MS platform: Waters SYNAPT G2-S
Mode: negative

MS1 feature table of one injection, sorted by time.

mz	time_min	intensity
456.985	5.86	1.1e3
265.144	5.86	1.0e3
463.160	5.86	8.9e2
441.176	5.86	7.9e2
157.123	5.86	7.7e2
332.151	5.86	7.0e2
379.174	5.86	6.7e2
283.154	5.86	6.6e2
513.100	5.86	5.9e2
561.139	5.86	5.8e2
162.023	5.86	5.6e2
399.163	5.86	5.3e2
797.159	5.86	5.1e2
213.113	5.86	4.8e2
461.235	5.86	4.7e2
328.098	5.86	4.0e2
257.176	5.86	4.0e2
384.148	5.86	4.0e2
404.173	5.89	3.0e3
283.061	5.89	1.6e3
525.267	5.89	1.4e3
385.184	5.89	1.3e3
1041.407	5.89	1.1e3
486.177	5.89	1.0e3
413.215	5.89	9.9e2
823.310	5.89	9.8e2
571.202	5.89	8.0e2
417.117	5.89	6.5e2
359.019	5.89	6.5e2
543.041	5.89	5.8e2
211.133	5.89	4.2e2
335.148	5.89	3.7e2
268.037	5.89	3.4e2
303.144	5.91	1.8e3
403.196	5.91	1.5e3
725.343	5.91	1.4e3
211.098	5.91	1.2e3
417.210	5.91	1.2e3
333.155	5.91	9.9e2
381.156	5.91	8.8e2
